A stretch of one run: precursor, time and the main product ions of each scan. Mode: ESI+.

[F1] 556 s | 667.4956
m/z	relative abundance
115.1112	9
173.1522	12
174.1460	6
231.1917	12
233.1742	9
243.1787	5
269.7139	5
298.7443	6
655.9921	24
656.4931	11
656.9913	10
658.0090	5
658.4701	12
664.4035	6
664.5083	88
665.0104	100
665.5149	81
667.4883	95

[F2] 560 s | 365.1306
m/z	relative abundance
133.0853	2
151.0983	2
160.9626	3
226.9463	3
243.0968	4
244.1064	2
280.1595	2
334.2086	2
363.1599	2
363.2171	2
365.1340	100

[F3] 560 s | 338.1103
m/z	relative abundance
152.1400	22
170.9554	19
184.8860	20
215.0686	20
229.0627	22
257.2410	19
338.1066	100

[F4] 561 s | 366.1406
m/z	relative abundance
141.1131	10
151.0932	9
177.0870	12
232.0543	10
243.0792	10
243.1018	10
261.1265	9
265.0316	11
323.0360	9
324.3237	10
348.2405	10
364.3715	7
366.1367	100

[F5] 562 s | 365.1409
m/z	relative abundance
133.0898	54
151.0934	60
158.9635	54
165.0747	54
219.0814	60
226.9461	54
243.0963	100
303.1516	66
321.8756	66
347.3172	60
349.2280	86

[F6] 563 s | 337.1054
m/z	relative abundance
107.9705	5
134.9888	3
224.8812	4
308.8867	3
335.1997	2
337.1027	100

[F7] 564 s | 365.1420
m/z	relative abundance
140.9979	86
141.1088	91
163.9300	100
211.0379	91
216.9330	95
243.0968	64
326.8928	100
362.1606	91

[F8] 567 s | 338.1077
m/z	relative abundance
129.9911	21
287.9703	21
338.1057	100

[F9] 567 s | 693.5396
m/z	relative abundance
115.1126	6
146.9158	5
157.1216	9
159.1392	5
173.1562	7
269.7251	5
280.2596	5
337.1082	5
349.2732	6
354.8464	6
463.3581	6
679.4476	8
685.0157	9
685.5128	13
686.0556	9
690.4951	6
691.5144	11
693.5300	100

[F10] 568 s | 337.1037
m/z	relative abundance
151.0899	5
335.1943	8
337.1039	100

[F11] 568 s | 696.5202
m/z	relative abundance
107.9644	9
115.1086	9
116.0835	8
117.0924	24
173.1529	16
233.1765	18
271.8693	9
298.7408	10
362.8987	8
386.2994	11
599.4534	9
685.0250	15
687.0193	9
687.9922	9
692.8735	12
693.5312	78
694.0309	100
694.5363	67

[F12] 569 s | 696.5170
m/z	relative abundance
115.1098	10
173.1535	8
174.1537	9
175.1296	6
233.1738	9
249.2055	7
298.7321	6
310.2289	6
327.7624	9
639.4755	6
685.0168	14
685.5132	8
686.0247	6
693.5305	81
694.0340	100
694.3118	7
694.5333	41
696.5079	93

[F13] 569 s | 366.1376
m/z	relative abundance
141.1148	14
142.9998	7
202.9038	8
213.2097	8
243.0974	6
366.1381	100

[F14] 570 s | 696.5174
m/z	relative abundance
115.1119	9
173.1511	21
174.1550	3
185.1352	7
231.1943	4
327.7507	7
359.1367	4
388.8636	4
429.2824	4
685.0187	10
685.5264	12
687.4963	4
687.9962	6
693.5320	90
694.0356	87
694.5391	38
694.6057	5
696.5120	100

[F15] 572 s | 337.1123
m/z	relative abundance
123.0768	67
133.0854	87
133.9837	70
151.0948	70
184.8834	100

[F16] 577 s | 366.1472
m/z	relative abundance
141.1111	76
243.0958	100
244.0992	76
247.8858	72
284.8219	55
324.3349	62

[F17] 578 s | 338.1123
m/z	relative abundance
114.0893	20
136.9595	23
151.0948	20
318.6561	26
320.1129	20
338.1104	100

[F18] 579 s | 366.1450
m/z	relative abundance
184.2053	83
186.1017	83
243.0968	100

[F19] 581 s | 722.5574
m/z	relative abundance
108.0842	9
115.1108	14
117.0838	9
118.0971	8
123.9430	8
173.1499	27
217.0588	8
281.2322	8
314.9581	8
521.3625	9
580.3511	9
613.8006	8
714.0476	13
714.5323	9
715.0382	12
715.2775	8
719.8790	9
722.5508	100

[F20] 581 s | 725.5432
m/z	relative abundance
101.0949	9
115.1110	10
117.0894	11
173.1534	14
175.1374	10
199.1742	9
272.1970	10
272.6992	12
330.2298	15
445.3647	9
619.1368	9
715.0365	12
720.5779	9
722.5501	63
722.7891	9
723.0544	100
723.5594	33
725.5353	30

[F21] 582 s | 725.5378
m/z	relative abundance
115.1112	16
173.1531	14
206.8704	6
231.1948	9
399.9611	7
406.2801	7
409.7700	8
487.3224	7
559.9659	7
617.6476	7
703.7053	7
714.5349	11
714.6021	7
722.5551	70
723.0538	100
723.3384	7
723.5557	49
725.5290	69

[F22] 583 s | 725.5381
m/z	relative abundance
115.1090	8
117.0902	12
173.1509	14
221.0014	5
269.7206	9
289.2340	7
299.2497	5
395.3032	6
714.0432	11
714.5452	13
715.0465	8
722.5504	100
722.9363	6
723.0531	82
723.4648	8
723.5567	44
723.8356	5
725.5289	95

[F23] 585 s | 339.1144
m/z	relative abundance
163.0747	5
297.2955	5
323.2505	6
337.1035	100
337.1908	6
337.2823	4

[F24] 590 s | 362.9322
m/z	relative abundance
106.0354	32
107.9665	27
151.0997	37
158.9609	64
159.9704	30
163.0735	100
164.0792	88
226.9563	41
236.1612	27

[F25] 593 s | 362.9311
m/z	relative abundance
105.0333	30
129.9865	34
158.9616	34
163.0761	100
164.0816	28
226.9473	54
243.0971	26
294.9423	25

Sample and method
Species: Homo sapiens
MS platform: maXis
Material: skin swab
Title: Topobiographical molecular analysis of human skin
